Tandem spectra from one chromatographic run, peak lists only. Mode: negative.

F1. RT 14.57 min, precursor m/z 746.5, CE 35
[254.6, 100]; [746.2, 92]; [446.6, 49]; [479.5, 31]; [481.9, 24]; [562.7, 23]; [280.6, 16]; [498.5, 16]; [508.2, 16]; [502.5, 15]; [507.8, 9]; [282.8, 8]; [313.7, 8]; [334.3, 5]; [358.4, 5]; [484.6, 5]; [544.7, 5]; [646.5, 5]; [746.8, 5]; [310.9, 4]; [560.5, 4]; [582.5, 4]

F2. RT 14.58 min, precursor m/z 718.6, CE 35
[254.6, 100]; [255.3, 14]; [718.2, 14]; [479.8, 13]; [442.4, 12]; [638.6, 12]; [718.7, 12]; [403.0, 9]; [478.5, 9]; [618.7, 9]; [167.5, 7]; [394.4, 7]; [531.4, 4]; [574.6, 4]; [332.7, 4]; [472.6, 3]; [450.3, 1]; [617.6, 1]

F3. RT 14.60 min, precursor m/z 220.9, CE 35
[154.3, 100]; [200.4, 73]; [180.4, 46]; [160.4, 39]; [136.2, 25]; [192.5, 24]; [152.4, 23]; [156.3, 17]; [112.2, 15]; [172.2, 11]; [104.5, 7]; [110.2, 7]; [153.6, 7]; [174.4, 7]; [176.4, 7]; [194.9, 4]

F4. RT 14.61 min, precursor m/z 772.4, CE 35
[772.3, 100]; [280.7, 83]; [308.7, 67]; [309.2, 32]; [282.7, 29]; [507.9, 17]; [506.3, 13]; [732.8, 5]; [419.2, 4]; [508.6, 4]; [310.4, 4]; [461.8, 3]; [494.3, 3]; [665.7, 3]; [402.6, 3]; [326.7, 2]; [348.5, 2]; [366.0, 2]; [489.8, 2]; [492.4, 2]; [354.5, 2]; [513.6, 2]

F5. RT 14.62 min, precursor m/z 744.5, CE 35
[280.6, 100]; [254.8, 75]; [744.2, 27]; [254.4, 20]; [282.4, 17]; [505.7, 15]; [480.0, 14]; [326.4, 14]; [322.4, 13]; [281.4, 9]; [307.9, 6]; [462.2, 4]; [534.6, 4]; [584.6, 4]; [426.5, 3]; [492.3, 2]; [318.1, 1]; [554.6, 1]

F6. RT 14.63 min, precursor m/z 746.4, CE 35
[282.7, 100]; [255.0, 77]; [254.4, 68]; [462.5, 58]; [416.6, 39]; [518.5, 23]; [304.2, 19]; [348.3, 19]; [499.5, 16]; [630.3, 16]; [746.7, 16]; [324.3, 13]; [396.5, 13]; [556.4, 13]; [266.0, 6]; [426.4, 6]

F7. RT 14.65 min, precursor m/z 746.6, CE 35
[254.4, 100]; [282.8, 47]; [444.5, 22]; [540.7, 16]; [316.3, 12]; [526.4, 11]; [370.1, 11]; [422.7, 9]; [255.5, 6]; [434.2, 5]; [282.1, 4]; [341.1, 4]; [388.4, 4]; [462.5, 4]; [498.3, 4]; [520.6, 4]; [310.3, 3]; [319.4, 3]; [342.3, 3]; [415.4, 3]; [436.5, 3]; [427.3, 2]

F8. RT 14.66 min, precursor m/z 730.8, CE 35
[254.5, 100]; [491.8, 82]; [402.7, 59]; [464.5, 37]; [457.5, 35]; [350.6, 34]; [323.0, 27]; [462.5, 23]; [630.7, 23]; [466.6, 22]; [476.5, 22]; [406.4, 20]; [504.4, 20]; [376.6, 19]; [300.6, 18]; [328.6, 18]; [590.5, 18]; [488.5, 15]; [651.0, 15]; [446.3, 14]; [456.3, 14]; [304.3, 13]

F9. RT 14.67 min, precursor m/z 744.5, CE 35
[280.7, 100]; [744.2, 73]; [254.7, 48]; [282.5, 33]; [479.8, 24]; [505.8, 20]; [664.7, 18]; [308.6, 16]; [358.3, 7]; [374.6, 6]; [460.6, 6]; [580.4, 6]; [478.8, 5]; [500.6, 5]; [314.8, 4]; [520.5, 4]; [487.7, 3]; [255.7, 2]; [360.5, 2]; [449.5, 2]; [624.7, 2]

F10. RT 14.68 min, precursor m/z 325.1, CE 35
[304.4, 100]; [264.5, 22]; [244.5, 19]; [256.3, 19]; [284.3, 16]; [192.2, 15]; [216.5, 11]; [136.4, 9]; [236.5, 8]; [240.5, 8]; [177.1, 6]; [200.5, 6]; [306.1, 6]; [260.4, 6]; [176.7, 5]; [128.3, 5]; [178.1, 5]; [220.4, 4]; [220.9, 4]; [262.6, 4]; [234.2, 2]; [258.0, 1]

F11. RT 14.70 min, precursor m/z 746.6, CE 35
[254.3, 100]; [436.2, 46]; [746.3, 35]; [686.7, 32]; [282.7, 31]; [167.1, 28]; [522.4, 28]; [482.3, 27]; [507.9, 25]; [479.7, 19]; [582.5, 19]; [626.5, 18]; [463.1, 15]; [622.8, 15]; [726.6, 15]; [542.5, 13]; [562.3, 12]; [343.4, 10]; [404.8, 10]; [432.6, 10]; [502.4, 10]; [534.7, 10]

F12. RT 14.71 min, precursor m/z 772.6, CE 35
[772.4, 100]; [280.6, 86]; [308.7, 61]; [282.7, 57]; [507.9, 43]; [254.4, 16]; [547.7, 12]; [538.6, 11]; [628.6, 9]; [732.7, 8]; [752.7, 8]; [548.5, 7]; [420.5, 6]; [692.9, 6]; [486.5, 5]; [666.5, 3]; [588.6, 3]; [400.3, 2]; [434.3, 2]; [468.5, 2]; [591.5, 2]; [608.4, 2]

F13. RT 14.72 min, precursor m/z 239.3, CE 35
[154.3, 100]; [196.3, 43]; [194.4, 41]; [218.6, 38]; [178.4, 33]; [222.3, 26]; [198.4, 19]; [170.4, 16]; [197.0, 16]; [134.3, 10]; [192.4, 9]; [108.2, 6]; [112.4, 6]; [176.6, 6]; [190.2, 6]; [174.3, 4]; [166.4, 3]; [150.1, 2]

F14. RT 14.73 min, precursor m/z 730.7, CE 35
[254.5, 100]; [491.8, 95]; [466.0, 35]; [526.3, 32]; [402.7, 31]; [506.3, 28]; [280.6, 26]; [730.6, 25]; [650.6, 22]; [310.3, 19]; [586.6, 19]; [542.6, 16]; [670.6, 15]; [418.3, 14]; [338.5, 12]; [470.5, 11]; [404.2, 10]; [316.3, 10]; [438.5, 9]; [610.6, 9]; [378.3, 8]; [590.5, 8]

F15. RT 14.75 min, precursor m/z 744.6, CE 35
[744.3, 100]; [280.6, 77]; [479.8, 55]; [254.5, 50]; [308.4, 50]; [524.6, 20]; [560.6, 12]; [282.6, 8]; [638.5, 8]; [705.0, 8]; [624.6, 7]; [255.2, 6]; [724.8, 6]; [461.8, 5]; [490.4, 5]; [502.5, 5]; [684.7, 5]; [284.1, 4]; [358.5, 4]; [388.5, 4]; [456.6, 4]; [505.6, 4]

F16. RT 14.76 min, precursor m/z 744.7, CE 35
[280.5, 100]; [254.7, 88]; [374.3, 38]; [420.3, 29]; [402.6, 19]; [428.4, 17]; [430.3, 17]; [486.2, 17]; [506.4, 10]; [363.7, 8]; [392.3, 8]

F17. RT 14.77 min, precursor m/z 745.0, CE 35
[280.7, 100]; [744.8, 87]; [704.7, 52]; [377.5, 46]; [396.5, 42]; [564.8, 42]; [514.5, 40]; [414.6, 37]; [380.5, 29]; [395.2, 29]; [560.4, 29]; [624.6, 25]; [420.8, 23]; [520.8, 23]; [604.6, 23]; [644.6, 19]; [598.7, 17]; [461.7, 15]; [480.3, 15]; [492.4, 15]; [356.3, 12]; [388.5, 12]

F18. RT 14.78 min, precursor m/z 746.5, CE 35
[746.3, 100]; [254.7, 59]; [282.7, 38]; [544.5, 21]; [454.5, 20]; [281.9, 19]; [507.9, 18]; [422.4, 14]; [726.8, 12]; [509.0, 11]; [386.5, 10]; [322.1, 9]; [482.5, 9]; [521.6, 6]; [479.8, 5]; [316.3, 4]; [435.7, 4]; [478.5, 4]; [414.3, 3]; [255.2, 2]; [332.5, 2]; [568.0, 2]

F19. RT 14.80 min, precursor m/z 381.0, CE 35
[340.4, 100]; [360.4, 65]; [320.5, 54]; [300.6, 35]; [312.5, 21]; [316.6, 20]; [261.2, 16]; [214.6, 11]; [319.8, 11]; [334.5, 10]; [252.3, 7]; [212.1, 7]; [236.3, 6]; [314.9, 5]; [332.6, 5]; [208.5, 5]; [256.2, 5]; [294.2, 5]; [280.3, 4]; [254.2, 4]; [258.0, 4]; [322.4, 4]

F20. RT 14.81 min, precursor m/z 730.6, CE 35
[491.8, 100]; [254.6, 50]; [730.4, 46]; [402.6, 29]; [473.7, 15]; [486.4, 11]; [280.6, 11]; [465.7, 11]; [498.6, 9]; [358.6, 8]; [566.5, 8]; [464.7, 8]; [670.6, 8]; [630.6, 7]; [438.5, 7]; [504.0, 7]; [326.2, 6]; [424.1, 6]; [582.6, 6]; [334.5, 6]; [352.1, 5]; [538.5, 5]

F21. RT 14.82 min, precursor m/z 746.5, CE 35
[254.6, 100]; [746.1, 31]; [281.6, 20]; [507.9, 18]; [282.8, 17]; [462.6, 11]; [542.4, 9]; [400.5, 9]; [668.7, 8]; [566.4, 7]; [582.6, 6]; [402.4, 5]; [626.6, 4]; [726.5, 4]; [332.5, 4]; [370.4, 4]; [488.6, 4]; [280.5, 3]; [351.7, 2]; [417.7, 2]; [428.4, 2]; [479.9, 2]

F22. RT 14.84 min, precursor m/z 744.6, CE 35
[280.7, 100]; [744.2, 26]; [254.8, 20]; [308.6, 11]; [338.5, 10]; [398.4, 6]; [479.8, 6]; [505.8, 6]; [254.4, 6]; [282.5, 5]; [478.6, 5]; [413.4, 4]; [604.6, 4]; [466.5, 4]; [644.6, 3]; [252.4, 2]; [283.7, 2]; [500.6, 2]; [558.6, 2]; [507.8, 2]; [538.6, 2]; [549.6, 2]

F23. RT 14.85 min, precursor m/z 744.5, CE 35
[280.6, 100]; [254.5, 58]; [744.2, 45]; [479.7, 42]; [282.5, 29]; [372.7, 12]; [402.5, 7]; [461.6, 7]; [281.4, 6]; [410.6, 5]; [468.6, 5]; [455.4, 4]; [494.4, 4]; [704.6, 4]; [724.8, 4]; [308.4, 3]; [523.4, 3]; [604.7, 3]; [308.8, 2]; [372.2, 1]

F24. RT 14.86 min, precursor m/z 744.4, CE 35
[254.5, 100]; [280.6, 90]; [744.1, 34]; [282.6, 33]; [308.6, 20]; [479.9, 19]; [216.6, 5]; [539.6, 5]; [461.6, 4]; [505.8, 4]; [664.0, 4]; [476.3, 3]; [479.3, 3]

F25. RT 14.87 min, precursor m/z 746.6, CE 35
[254.6, 100]; [746.4, 45]; [282.4, 11]; [432.4, 11]; [580.7, 11]; [255.7, 10]; [706.8, 8]; [362.3, 7]; [486.4, 7]; [283.9, 6]; [482.3, 6]; [502.3, 6]; [686.7, 6]; [436.7, 6]; [492.5, 5]; [666.5, 5]; [452.3, 5]; [517.3, 5]; [309.0, 4]; [446.5, 4]; [494.7, 4]; [520.6, 4]

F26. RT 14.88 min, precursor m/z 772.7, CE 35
[308.7, 100]; [772.3, 94]; [280.6, 45]; [282.8, 18]; [507.8, 16]; [487.7, 12]; [528.5, 10]; [314.4, 9]; [478.5, 9]; [282.2, 8]; [652.7, 8]; [432.6, 7]; [588.5, 7]; [340.5, 7]; [498.5, 7]; [454.6, 6]; [486.3, 6]; [482.5, 6]; [310.4, 5]; [461.6, 5]; [390.5, 4]; [732.6, 4]

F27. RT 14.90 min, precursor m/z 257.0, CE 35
[154.2, 100]; [196.4, 93]; [238.4, 18]; [216.4, 13]; [152.3, 5]; [155.1, 5]; [236.6, 4]; [136.5, 4]; [192.7, 2]; [210.4, 2]; [212.6, 2]; [228.2, 2]; [135.9, 1]; [102.0, 1]

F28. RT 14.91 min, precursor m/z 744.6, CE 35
[280.6, 100]; [254.6, 55]; [479.6, 21]; [576.8, 12]; [744.4, 10]; [308.5, 6]; [598.9, 5]; [684.7, 5]; [604.7, 4]; [616.6, 4]; [347.5, 3]; [440.5, 3]; [494.3, 3]; [520.8, 3]; [542.6, 3]; [704.4, 3]; [334.4, 2]; [505.7, 2]; [487.6, 2]; [458.6, 1]; [512.6, 1]; [644.6, 1]

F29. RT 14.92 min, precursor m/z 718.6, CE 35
[254.7, 100]; [718.6, 16]; [479.8, 15]; [412.3, 10]; [574.7, 6]; [658.7, 5]; [578.7, 4]; [441.1, 3]; [494.6, 3]; [534.4, 3]; [414.3, 3]; [510.4, 3]; [532.6, 3]; [306.5, 2]; [526.5, 2]; [594.7, 2]; [304.5, 2]; [474.5, 2]; [390.6, 2]; [454.4, 2]; [521.8, 2]; [524.7, 2]

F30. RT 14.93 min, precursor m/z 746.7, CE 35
[254.6, 100]; [282.4, 92]; [507.8, 75]; [435.6, 44]; [746.5, 39]; [382.4, 38]; [256.0, 34]; [706.4, 33]; [582.4, 27]; [308.5, 25]; [545.7, 23]; [502.4, 22]; [522.4, 22]; [646.6, 17]; [727.0, 17]; [450.3, 16]; [518.5, 14]; [384.8, 12]; [424.4, 12]; [666.7, 12]; [462.5, 11]; [458.5, 9]

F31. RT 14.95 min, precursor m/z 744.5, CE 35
[280.8, 100]; [254.6, 48]; [744.3, 42]; [479.8, 21]; [282.7, 12]; [282.3, 6]; [505.9, 6]; [465.9, 6]

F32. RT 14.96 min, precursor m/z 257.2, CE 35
[154.3, 100]; [196.4, 73]; [238.5, 17]; [236.4, 9]; [197.3, 7]; [216.4, 6]; [192.4, 4]; [152.3, 4]; [210.7, 2]; [140.2, 2]

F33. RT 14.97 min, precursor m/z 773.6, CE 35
[773.3, 100]; [309.8, 97]; [308.6, 80]; [508.9, 62]; [281.8, 52]; [282.8, 37]; [419.4, 34]; [359.4, 28]; [693.8, 28]; [507.7, 26]; [283.4, 25]; [418.8, 23]; [462.5, 15]; [606.1, 14]; [280.8, 12]; [633.5, 12]; [283.9, 9]; [529.4, 9]; [545.6, 9]; [713.6, 9]; [443.3, 6]; [461.7, 6]

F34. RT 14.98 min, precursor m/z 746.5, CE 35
[254.5, 100]; [282.7, 34]; [482.5, 21]; [326.5, 18]; [255.2, 17]; [507.7, 15]; [685.7, 13]; [686.5, 12]; [582.9, 10]; [280.6, 10]; [454.5, 8]; [726.7, 7]; [328.3, 6]; [463.5, 6]; [746.2, 6]; [332.0, 6]; [618.6, 5]; [706.8, 5]; [479.7, 5]; [642.7, 5]; [646.4, 5]; [522.4, 4]

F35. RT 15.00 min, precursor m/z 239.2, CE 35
[194.4, 100]; [154.3, 90]; [196.4, 50]; [170.3, 23]; [198.5, 19]; [190.3, 16]; [134.4, 14]; [178.2, 12]; [218.3, 11]; [150.4, 11]; [137.3, 10]; [142.3, 8]; [210.2, 8]; [166.3, 7]; [199.1, 7]; [222.3, 7]; [174.5, 5]; [182.2, 5]; [100.2, 4]; [218.8, 4]; [211.1, 2]; [179.0, 2]

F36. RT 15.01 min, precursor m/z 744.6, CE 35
[280.6, 100]; [744.3, 74]; [254.8, 53]; [479.7, 42]; [282.7, 16]; [281.7, 12]; [308.6, 11]; [724.8, 11]; [558.7, 10]; [644.5, 10]; [506.0, 8]; [684.7, 8]; [520.4, 8]; [342.4, 7]; [488.2, 7]; [388.1, 6]; [704.9, 6]; [664.7, 5]; [364.4, 4]; [492.4, 4]; [544.6, 4]; [255.4, 4]

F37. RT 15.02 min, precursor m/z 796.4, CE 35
[755.9, 100]; [304.6, 86]; [552.7, 76]; [796.2, 76]; [334.7, 67]; [330.9, 62]; [392.5, 52]; [106.4, 48]; [592.7, 48]; [736.6, 38]; [746.4, 29]; [332.8, 24]; [443.5, 24]; [776.6, 24]; [556.8, 19]; [348.4, 14]; [480.2, 14]; [504.5, 14]; [500.5, 10]; [526.5, 10]; [571.6, 10]

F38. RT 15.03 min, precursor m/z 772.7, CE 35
[280.6, 100]; [772.3, 63]; [282.5, 52]; [308.7, 51]; [546.5, 17]; [712.7, 15]; [692.6, 13]; [526.4, 12]; [643.0, 11]; [477.1, 10]; [773.0, 9]; [338.5, 9]; [587.0, 9]; [507.8, 8]; [752.6, 8]; [632.4, 8]; [403.7, 8]; [406.3, 8]; [461.8, 8]; [318.4, 7]; [528.4, 7]; [378.7, 7]

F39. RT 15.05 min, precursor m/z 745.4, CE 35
[280.8, 100]; [745.1, 97]; [254.6, 79]; [255.5, 35]; [480.7, 35]; [412.6, 33]; [281.7, 28]; [308.5, 24]; [601.5, 18]; [374.4, 17]; [684.6, 16]; [282.5, 15]; [416.6, 15]; [402.4, 14]; [464.3, 13]; [704.6, 13]; [462.7, 12]; [390.5, 11]; [410.5, 11]; [408.3, 9]; [645.2, 9]; [339.4, 8]

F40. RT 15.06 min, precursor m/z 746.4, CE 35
[254.6, 100]; [282.7, 42]; [746.4, 29]; [507.8, 24]; [281.6, 11]; [460.4, 11]; [414.4, 10]; [280.6, 8]; [424.4, 8]; [485.2, 8]; [489.7, 8]; [514.7, 8]; [435.7, 7]; [138.0, 5]; [642.1, 5]; [324.6, 5]; [283.9, 4]; [434.4, 3]; [474.5, 3]; [483.1, 3]; [490.4, 3]; [699.9, 3]

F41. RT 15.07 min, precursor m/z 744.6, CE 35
[280.7, 100]; [254.8, 69]; [744.2, 39]; [282.6, 34]; [308.7, 23]; [479.7, 18]; [386.5, 13]; [558.5, 13]; [477.6, 11]; [340.7, 11]; [282.0, 10]; [644.4, 9]; [504.5, 8]; [448.4, 7]; [496.5, 7]; [384.4, 6]; [414.5, 6]; [455.3, 6]; [724.5, 6]; [704.6, 5]; [426.4, 4]; [505.9, 4]

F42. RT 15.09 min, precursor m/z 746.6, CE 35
[254.7, 100]; [746.5, 66]; [562.6, 55]; [606.5, 42]; [282.6, 32]; [489.7, 24]; [494.5, 24]; [508.0, 22]; [386.6, 20]; [398.6, 20]; [502.4, 20]; [522.5, 20]; [666.6, 17]; [326.8, 16]; [476.4, 14]; [560.5, 14]; [309.7, 13]; [482.6, 13]; [514.3, 13]; [528.5, 13]; [280.6, 12]; [408.5, 11]

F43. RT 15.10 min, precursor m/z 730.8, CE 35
[491.9, 100]; [730.5, 85]; [254.5, 84]; [710.6, 51]; [570.6, 46]; [610.5, 38]; [670.6, 37]; [340.3, 36]; [420.4, 34]; [464.4, 28]; [426.3, 25]; [400.5, 23]; [438.6, 22]; [486.5, 21]; [344.6, 20]; [384.5, 20]; [466.7, 20]; [473.7, 20]; [650.6, 19]; [280.5, 18]; [372.4, 18]; [522.6, 18]

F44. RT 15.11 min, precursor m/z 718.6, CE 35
[254.5, 100]; [718.2, 52]; [698.6, 32]; [466.6, 16]; [430.2, 14]; [378.6, 11]; [387.8, 11]; [400.4, 11]; [558.7, 11]; [638.5, 11]; [678.6, 11]; [281.7, 9]; [402.4, 9]; [479.7, 9]; [532.5, 9]; [382.5, 7]; [454.2, 7]; [484.6, 7]; [514.3, 7]; [554.6, 7]; [358.7, 6]; [524.6, 6]

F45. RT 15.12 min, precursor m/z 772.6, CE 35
[772.4, 100]; [308.8, 86]; [280.6, 73]; [282.7, 47]; [507.7, 28]; [552.4, 10]; [585.4, 9]; [336.8, 7]; [433.5, 7]; [508.5, 7]; [608.4, 7]; [314.3, 7]; [520.5, 7]; [254.8, 6]; [302.4, 6]; [672.8, 6]; [692.5, 6]; [490.0, 5]; [500.4, 5]; [556.5, 5]; [712.6, 5]; [515.4, 5]

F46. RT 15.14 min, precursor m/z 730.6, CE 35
[254.7, 100]; [491.8, 59]; [730.4, 52]; [486.6, 18]; [470.4, 16]; [492.8, 15]; [690.7, 14]; [473.7, 14]; [526.5, 13]; [344.8, 12]; [410.5, 12]; [464.5, 12]; [524.4, 12]; [560.2, 11]; [590.7, 11]; [374.3, 9]; [396.1, 9]; [402.5, 9]; [442.2, 9]; [508.4, 9]; [500.3, 8]; [562.5, 7]

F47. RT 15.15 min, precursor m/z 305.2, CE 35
[198.4, 100]; [220.4, 57]; [284.4, 56]; [180.4, 49]; [264.4, 43]; [244.4, 33]; [216.3, 27]; [196.6, 24]; [276.7, 20]; [258.4, 19]; [156.3, 17]; [199.1, 17]; [240.3, 16]; [154.3, 16]; [305.3, 14]; [178.4, 13]; [200.4, 12]; [192.8, 10]; [201.0, 9]; [202.5, 9]; [262.6, 9]; [224.0, 6]

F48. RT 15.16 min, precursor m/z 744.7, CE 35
[280.6, 100]; [254.7, 31]; [479.7, 21]; [684.6, 21]; [557.9, 18]; [500.5, 17]; [281.7, 13]; [400.6, 10]; [505.7, 10]; [308.7, 9]; [350.6, 9]; [724.8, 9]; [704.7, 8]; [422.5, 7]; [360.8, 7]; [604.7, 7]; [624.6, 5]; [640.8, 5]; [391.5, 5]; [512.4, 5]; [416.3, 4]; [464.5, 4]

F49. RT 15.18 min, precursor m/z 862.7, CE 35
[802.4, 100]; [337.7, 57]; [310.5, 28]; [352.2, 17]; [862.9, 15]; [311.9, 14]; [578.6, 12]; [800.5, 12]; [336.6, 11]; [616.5, 11]; [494.7, 10]; [450.4, 8]; [556.5, 8]; [338.7, 7]; [355.5, 7]; [462.4, 7]; [540.7, 7]; [366.0, 6]; [607.8, 6]; [756.6, 6]; [842.7, 6]; [309.9, 4]

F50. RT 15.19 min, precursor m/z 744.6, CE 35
[280.7, 100]; [744.8, 26]; [254.9, 25]; [479.8, 24]; [282.7, 21]; [558.5, 10]; [664.6, 9]; [281.5, 6]; [446.5, 6]; [506.0, 6]; [586.5, 5]; [376.5, 5]; [461.6, 5]; [308.7, 3]; [348.2, 3]; [356.4, 3]; [440.8, 3]; [548.6, 3]; [327.4, 2]; [463.5, 2]; [436.3, 2]; [744.5, 2]

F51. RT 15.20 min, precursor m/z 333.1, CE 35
[312.4, 100]; [272.4, 64]; [292.4, 38]; [208.3, 37]; [248.6, 23]; [188.2, 20]; [220.4, 18]; [252.2, 18]; [188.7, 16]; [209.1, 12]; [228.7, 12]; [313.6, 12]; [226.4, 10]; [228.2, 10]; [246.5, 10]; [244.4, 9]; [304.4, 8]; [210.3, 7]; [230.2, 7]; [198.1, 6]; [206.4, 6]; [268.1, 6]

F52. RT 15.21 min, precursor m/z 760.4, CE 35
[390.7, 100]; [408.7, 100]; [760.3, 80]; [418.6, 70]; [436.6, 62]; [440.5, 46]; [414.4, 30]; [254.6, 29]; [481.7, 29]; [680.7, 29]; [354.6, 27]; [673.1, 27]; [152.1, 21]; [548.4, 20]; [576.6, 20]; [740.7, 20]; [358.5, 19]; [561.3, 16]; [280.7, 15]; [388.5, 14]; [324.3, 12]; [516.6, 12]

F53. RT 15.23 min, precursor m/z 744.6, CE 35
[280.6, 100]; [254.5, 51]; [479.8, 49]; [744.2, 38]; [281.5, 33]; [282.6, 23]; [462.0, 18]; [440.6, 15]; [448.4, 12]; [496.5, 11]; [600.7, 11]; [580.7, 10]; [252.5, 10]; [346.5, 10]; [505.8, 10]; [598.6, 10]; [644.8, 10]; [382.2, 8]; [460.9, 8]; [384.7, 7]; [744.6, 7]; [390.5, 6]

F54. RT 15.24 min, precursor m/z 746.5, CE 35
[254.6, 100]; [282.7, 72]; [746.4, 43]; [507.7, 37]; [474.5, 29]; [494.8, 17]; [280.4, 14]; [440.5, 13]; [255.6, 12]; [638.6, 12]; [506.3, 11]; [416.4, 10]; [462.4, 10]; [646.7, 10]; [500.5, 10]; [542.4, 10]; [550.6, 10]; [515.0, 9]; [498.4, 8]; [344.4, 7]; [301.8, 6]; [332.2, 6]

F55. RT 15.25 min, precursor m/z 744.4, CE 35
[282.9, 100]; [280.8, 87]; [439.5, 48]; [254.8, 35]; [499.5, 26]; [473.3, 22]; [254.3, 17]; [328.7, 17]; [413.3, 17]; [523.4, 17]; [258.1, 13]; [344.5, 13]

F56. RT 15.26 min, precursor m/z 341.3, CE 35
[238.4, 100]; [280.4, 46]; [196.4, 23]; [154.3, 17]; [320.4, 17]; [236.4, 13]; [216.4, 12]; [300.4, 7]; [234.2, 6]; [298.3, 6]; [195.0, 3]; [260.6, 3]; [256.4, 2]; [294.4, 2]; [312.4, 2]; [197.5, 2]; [208.4, 2]; [204.8, 2]; [240.4, 2]; [254.3, 2]; [276.3, 2]; [300.7, 2]

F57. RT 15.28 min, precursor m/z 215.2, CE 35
[156.3, 100]; [154.3, 71]; [215.5, 27]; [157.1, 14]; [155.4, 13]; [157.4, 10]; [194.4, 10]

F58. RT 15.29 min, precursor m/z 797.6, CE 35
[797.3, 100]; [448.6, 28]; [364.6, 16]; [479.6, 13]; [390.6, 9]; [436.4, 9]; [371.5, 9]; [506.7, 8]; [422.5, 7]; [411.5, 7]; [463.5, 7]; [509.5, 7]; [300.0, 6]; [406.1, 6]; [445.5, 6]; [464.6, 6]; [474.4, 6]; [502.4, 6]; [319.6, 6]; [409.7, 6]; [420.2, 6]; [443.2, 5]

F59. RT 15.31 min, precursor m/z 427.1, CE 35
[366.4, 100]; [386.4, 98]; [406.4, 89]; [346.4, 76]; [322.5, 43]; [302.4, 37]; [326.4, 37]; [342.5, 34]; [318.5, 29]; [358.4, 28]; [340.5, 19]; [380.5, 19]; [300.5, 18]; [254.3, 18]; [398.5, 18]; [338.5, 17]; [298.3, 15]; [378.4, 14]; [214.4, 13]; [306.5, 13]; [320.4, 12]; [274.4, 11]

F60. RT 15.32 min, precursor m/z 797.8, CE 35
[797.4, 100]; [503.3, 4]; [557.7, 3]; [433.2, 2]; [633.8, 2]; [336.4, 2]; [298.3, 1]; [344.5, 1]; [387.5, 1]; [389.5, 1]; [717.9, 1]; [307.5, 1]; [322.5, 1]; [448.8, 1]; [467.4, 1]; [611.7, 1]; [613.8, 1]; [657.6, 1]

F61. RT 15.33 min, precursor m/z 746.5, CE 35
[254.6, 100]; [746.3, 78]; [282.8, 51]; [507.9, 28]; [522.5, 24]; [514.4, 23]; [370.3, 17]; [396.2, 16]; [414.2, 16]; [281.6, 12]; [560.5, 12]; [435.7, 11]; [506.3, 11]; [480.2, 10]; [255.6, 10]; [589.6, 9]; [478.4, 8]; [518.5, 8]; [378.4, 7]; [398.5, 7]; [432.6, 7]; [390.4, 6]

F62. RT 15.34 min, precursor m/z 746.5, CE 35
[254.7, 100]; [746.3, 53]; [390.4, 46]; [282.6, 45]; [507.8, 45]; [388.5, 26]; [686.7, 22]; [280.7, 18]; [560.5, 16]; [255.4, 15]; [376.5, 13]; [400.2, 12]; [700.6, 11]; [480.1, 9]; [646.5, 9]; [666.7, 9]; [281.7, 7]; [470.5, 7]; [472.8, 7]; [518.7, 7]; [404.3, 6]; [606.6, 6]

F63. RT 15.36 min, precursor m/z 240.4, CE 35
[240.4, 100]; [220.3, 46]; [154.3, 41]; [195.4, 33]; [196.3, 26]; [197.4, 22]; [156.5, 21]; [155.3, 20]; [136.4, 19]; [192.5, 14]; [200.3, 11]; [199.5, 10]; [212.4, 9]; [179.4, 8]; [168.3, 8]; [221.1, 6]; [137.1, 6]; [181.2, 6]; [191.2, 5]; [124.1, 4]; [198.0, 3]; [100.1, 2]

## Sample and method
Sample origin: Mus musculus
Instrument: ABI Sciex 5500 QTrap
Preparation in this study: Lens homogenized in PBS, chloroform/methanol extraction with NaCl phase separation, dried organic phase reconstituted in chloroform/methanol; reversed-phase C18 LC, negative mode on ABI Sciex 5500 QTrap (EMS with IDA, precursor scans).
Material: embryonic eye lens
Genotype: wild type
Time: embryonic day 18.5
Method: EMS with IDA, negative mode, C18
Sample: chromatography: Reversed phase; Thermo Accucore C18 (100 x 4.6mm, 2um)
Title: Deficiency in glutathione peroxidase 4 (GPX4) results in abnormal lens development and newborn cataract
